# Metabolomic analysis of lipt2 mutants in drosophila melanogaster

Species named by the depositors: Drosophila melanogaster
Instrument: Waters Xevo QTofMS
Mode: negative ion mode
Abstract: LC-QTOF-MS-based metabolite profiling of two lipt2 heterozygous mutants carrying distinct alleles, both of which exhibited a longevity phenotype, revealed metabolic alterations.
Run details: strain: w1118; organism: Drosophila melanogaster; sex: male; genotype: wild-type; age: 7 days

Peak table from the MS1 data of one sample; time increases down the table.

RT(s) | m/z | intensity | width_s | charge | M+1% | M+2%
976 | 384.936 | 1.1e1 | 7 | - | - | -
976 | 179.055 | 6.1e0 | 12 | - | - | -
976 | 536.978 | 3.0e0 | 4 | - | - | -
977 | 234.976 | 1.4e1 | 7 | - | - | -
977 | 604.925 | 3.0e0 | 10 | - | - | -
978 | 60.018 | 8.1e0 | 12 | - | - | -
978 | 269.247 | 8.0e0 | 4 | - | - | -
978 | 727.541 | 3.0e0 | 6 | - | - | -
978 | 61.987 | 2.0e0 | 6 | - | - | -
979 | 302.974 | 1.3e1 | 4 | - | - | -
979 | 307.230 | 1.2e1 | 12 | - | - | -
979 | 672.934 | 4.1e0 | 6 | - | - | -
980 | 121.030 | 9.1e0 | 6 | - | - | -
980 | 166.995 | 7.1e0 | 12 | - | - | -
980 | 129.006 | 7.1e0 | 5 | - | - | -
980 | 129.059 | 6.1e0 | 9 | - | - | -
980 | 105.019 | 6.1e0 | 15 | - | - | -
981 | 339.227 | 1.1e1 | 7 | - | - | -
982 | 302.966 | 1.4e1 | 8 | - | - | -
982 | 129.977 | 9.1e0 | 8 | - | - | -
982 | 200.175 | 5.1e0 | 4 | - | - | -
982 | 405.287 | 4.1e0 | 3 | - | - | -
982 | 128.605 | 2.1e0 | 5 | - | - | -
983 | 129.973 | 1.2e1 | 4 | - | - | -
983 | 370.948 | 9.1e0 | 6 | - | - | -
983 | 82.947 | 4.1e0 | 4 | - | - | -
983 | 753.583 | 2.0e0 | 6 | - | - | -
983 | 132.940 | 1.3e1 | 6 | - | - | -
983 | 505.326 | 1.3e1 | 8 | - | - | -
983 | 307.013 | 9.9e0 | 6 | - | - | -
984 | 68.992 | 8.1e0 | 7 | - | - | -
984 | 301.246 | 5.1e0 | 4 | - | - | -
984 | 123.016 | 3.0e0 | 8 | - | - | -
985 | 162.985 | 5.1e0 | 10 | - | - | -
985 | 138.025 | 3.0e0 | 7 | - | - | -
985 | 465.352 | 8.1e0 | 8 | - | - | -
986 | 134.047 | 3.0e0 | 6 | - | - | -
988 | 280.237 | 1.5e1 | 13 | - | - | -
988 | 592.275 | 8.0e0 | 10 | - | - | -
988 | 157.124 | 8.0e0 | 6 | - | - | -
988 | 121.027 | 6.1e0 | 8 | - | - | -
988 | 104.950 | 6.1e0 | 8 | - | - | -
988 | 262.982 | 1.6e1 | 5 | - | - | -
988 | 351.249 | 1.4e1 | 12 | - | - | -
988 | 323.219 | 1.2e1 | 8 | - | - | -
989 | 212.979 | 7.1e0 | 10 | - | - | -
989 | 218.997 | 2.0e0 | 6 | - | - | -
990 | 132.943 | 1.6e1 | 5 | - | - | -
990 | 200.858 | 1.0e1 | 6 | - | - | -
990 | 141.233 | 8.7e0 | 8 | - | - | -
990 | 68.997 | 8.1e0 | 11 | - | - | -
990 | 241.209 | 5.1e0 | 6 | - | - | -
990 | 655.539 | 3.0e0 | 8 | - | - | -
990 | 143.020 | 1.0e1 | 8 | - | - | -
990 | 114.986 | 6.9e0 | 4 | - | - | -
990 | 231.875 | 4.1e0 | 8 | - | - | -
991 | 115.075 | 1.0e1 | 7 | - | - | -
991 | 227.206 | 9.6e0 | 6 | - | - | -
991 | 236.075 | 4.1e0 | 10 | - | - | -
992 | 83.010 | 4.0e0 | 6 | - | - | -
992 | 141.140 | 3.0e0 | 6 | - | - | -
992 | 87.043 | 6.7e0 | 4 | - | - | -
994 | 520.931 | 6.1e0 | 7 | - | - | -
994 | 301.235 | 6.1e0 | 5 | - | - | -
994 | 101.064 | 4.1e0 | 4 | - | - | -
995 | 84.990 | 1.3e1 | 6 | - | - | -
995 | 142.981 | 7.6e0 | 3 | - | - | -
995 | 115.036 | 7.1e0 | 4 | - | - | -
995 | 588.909 | 7.0e0 | 7 | - | - | -
995 | 96.965 | 3.0e0 | 3 | - | - | -
995 | 505.333 | 1.1e1 | 6 | - | - | -
995 | 75.006 | 6.1e0 | 8 | - | - | -
995 | 593.284 | 4.1e0 | 6 | - | - | -
996 | 105.022 | 6.3e0 | 6 | - | - | -
996 | 387.123 | 5.2e0 | 5 | - | - | -
997 | 323.218 | 1.0e1 | 4 | - | - | -
997 | 592.283 | 6.1e0 | 7 | - | - | -
997 | 527.449 | 4.1e0 | 6 | - | - | -
998 | 187.129 | 2.0e0 | 5 | - | - | -
999 | 105.019 | 1.0e1 | 4 | - | - | -
999 | 337.236 | 5.1e0 | 4 | - | - | -
999 | 564.932 | 3.3e0 | 4 | - | - | -
1000 | 111.027 | 1.4e1 | 6 | - | - | -
1000 | 391.265 | 4.1e0 | 5 | - | - | -
1001 | 143.354 | 6.3e0 | 6 | - | - | -
1001 | 114.050 | 6.3e0 | 6 | - | - | -
1001 | 127.385 | 3.1e0 | 4 | - | - | -
1002 | 738.505 | 1.2e1 | 5 | - | - | -
1002 | 96.963 | 1.2e1 | 3 | - | - | -
1003 | 538.977 | 1.5e1 | 6 | - | - | -
1005 | 556.948 | 6.1e0 | 8 | - | - | -
1006 | 615.968 | 6.1e0 | 6 | - | - | -
1006 | 457.958 | 1.1e1 | 6 | - | - | -
1006 | 192.960 | 1.1e1 | 4 | - | - | -
1006 | 548.950 | 1.1e1 | 5 | - | - | -
1006 | 443.956 | 8.1e0 | 6 | - | - | -
1008 | 471.971 | 1.0e1 | 6 | - | - | -
1008 | 233.160 | 3.0e0 | 5 | - | - | -
1010 | 313.988 | 1.6e1 | 6 | - | - | -
1010 | 145.941 | 1.3e1 | 5 | - | - | -
1012 | 385.895 | 7.9e0 | 6 | - | - | -
1013 | 156.931 | 1.1e1 | 5 | - | - | -
1013 | 371.911 | 8.4e0 | 6 | - | - | -
1013 | 144.902 | 8.1e0 | 5 | - | - | -
1013 | 142.976 | 1.5e1 | 6 | - | - | -
1013 | 192.889 | 6.1e0 | 5 | - | - | -
1013 | 284.856 | 3.0e0 | 8 | - | - | -
1014 | 89.023 | 5.1e0 | 6 | - | - | -
1015 | 386.863 | 1.6e1 | 4 | - | - | -
1015 | 112.940 | 1.4e1 | 3 | - | - | -
1015 | 198.926 | 1.2e1 | 9 | - | - | -
1015 | 190.891 | 1.1e1 | 6 | - | - | -
1015 | 308.887 | 5.1e0 | 6 | - | - | -
1015 | 176.968 | 4.7e0 | 10 | - | - | -
1015 | 122.949 | 3.0e0 | 8 | - | - | -
1015 | 611.828 | 2.0e0 | 6 | - | - | -
1016 | 294.937 | 1.1e1 | 8 | - | - | -
1016 | 171.944 | 6.3e0 | 6 | - | - | -
1016 | 142.909 | 2.0e0 | 6 | - | - | -
1016 | 332.953 | 3.0e0 | 6 | - | - | -
1017 | 119.032 | 1.5e1 | 5 | - | - | -
1017 | 132.868 | 1.3e1 | 8 | - | - | -
1019 | 282.915 | 3.0e0 | 6 | - | - | -
1020 | 249.976 | 8.1e0 | 7 | - | - | -
1020 | 136.865 | 6.1e0 | 5 | - | - | -
1020 | 313.976 | 2.0e0 | 5 | - | - | -
1023 | 142.971 | 1.5e1 | 5 | - | - | -
1023 | 203.943 | 4.1e0 | 8 | - | - | -
1025 | 116.931 | 6.1e0 | 6 | - | - | -
1026 | 201.022 | 4.1e0 | 13 | - | - | -
1027 | 60.016 | 4.4e0 | 3 | - | - | -
1030 | 142.976 | 1.4e1 | 14 | - | - | -
1032 | 231.983 | 1.3e1 | 13 | - | - | -
1032 | 326.970 | 2.0e0 | 5 | - | - | -
1033 | 217.958 | 6.1e0 | 5 | - | - | -
1033 | 248.948 | 2.0e0 | 6 | - | - | -
1034 | 249.978 | 1.0e1 | 7 | - | - | -
1040 | 182.961 | 1.0e1 | 5 | - | - | -
1040 | 179.015 | 5.9e0 | 9 | - | - | -
1041 | 207.007 | 5.1e0 | 6 | - | - | -
1042 | 116.926 | 1.0e1 | 15 | - | - | -
1042 | 142.021 | 6.1e0 | 13 | - | - | -
1045 | 228.950 | 4.1e0 | 7 | - | - | -
1045 | 60.018 | 3.0e0 | 9 | - | - | -
1045 | 224.977 | 2.0e0 | 9 | - | - | -
1046 | 179.011 | 9.1e0 | 6 | - | - | -
1047 | 231.980 | 1.0e1 | 7 | - | - | -
1049 | 244.968 | 1.0e1 | 6 | - | - | -
1049 | 187.009 | 2.0e0 | 6 | - | - | -
1053 | 188.972 | 1.5e1 | 9 | - | - | -
1055 | 128.002 | 3.0e0 | 4 | - | - | -
1057 | 128.965 | 7.1e0 | 6 | - | - | -
1058 | 105.024 | 3.0e0 | 5 | - | - | -
1058 | 116.928 | 3.0e0 | 6 | - | - | -
1059 | 91.005 | 2.0e0 | 4 | - | - | -
1060 | 60.017 | 5.1e0 | 5 | - | - | -
1061 | 221.020 | 5.1e0 | 6 | - | - | -
1062 | 207.017 | 3.0e0 | 6 | - | - | -
1062 | 212.933 | 2.0e0 | 8 | - | - | -
1063 | 244.968 | 6.1e0 | 7 | - | - | -
1064 | 174.953 | 6.1e0 | 5 | - | - | -
1065 | 142.015 | 7.1e0 | 10 | - | - | -
1065 | 128.963 | 7.1e0 | 6 | - | - | -
1068 | 242.977 | 9.1e0 | 6 | - | - | -
1069 | 89.020 | 3.0e0 | 6 | - | - | -
1070 | 72.945 | 9.1e0 | 5 | - | - | -
1070 | 182.966 | 3.0e0 | 4 | - | - | -
1071 | 192.961 | 4.1e0 | 7 | - | - | -
1074 | 244.968 | 8.1e0 | 4 | - | - | -
1075 | 142.971 | 1.5e1 | 6 | - | - | -
1075 | 158.995 | 5.1e0 | 8 | - | - | -
1076 | 142.975 | 1.6e1 | 14 | - | - | -
1076 | 188.972 | 8.1e0 | 7 | - | - | -
1080 | 240.971 | 1.4e1 | 10 | - | - | -
1082 | 284.997 | 2.0e0 | 10 | - | - | -
1085 | 158.001 | 3.0e0 | 5 | - | - | -
1086 | 218.005 | 9.1e0 | 10 | - | - | -
1091 | 128.964 | 6.1e0 | 11 | - | - | -
1093 | 60.017 | 5.1e0 | 6 | - | - | -
1094 | 142.021 | 1.2e1 | 13 | - | - | -
1094 | 192.961 | 3.0e0 | 7 | - | - | -
1095 | 118.922 | 1.0e1 | 7 | - | - | -
1095 | 242.964 | 1.2e1 | 7 | - | - | -
1099 | 143.024 | 4.1e0 | 6 | - | - | -
1100 | 158.989 | 9.9e0 | 5 | - | - | -
1100 | 128.957 | 5.1e0 | 12 | - | - | -
1100 | 116.982 | 3.0e0 | 6 | - | - | -
1100 | 125.036 | 2.0e0 | 7 | - | - | -
1101 | 128.963 | 7.1e0 | 4 | - | - | -
1107 | 60.017 | 8.0e0 | 4 | - | - | -
1109 | 201.029 | 3.0e0 | 6 | - | - | -
1111 | 91.005 | 3.0e0 | 4 | - | - | -
1113 | 102.956 | 3.0e0 | 4 | - | - | -
1114 | 118.918 | 1.5e1 | 11 | - | - | -
1114 | 128.963 | 6.1e0 | 3 | - | - | -
1117 | 226.954 | 4.1e0 | 8 | - | - | -
1119 | 219.007 | 3.0e0 | 5 | - | - | -
1121 | 60.019 | 7.7e0 | 6 | - | - | -
1122 | 157.999 | 3.0e0 | 6 | - | - | -
1123 | 230.950 | 2.0e0 | 6 | - | - | -
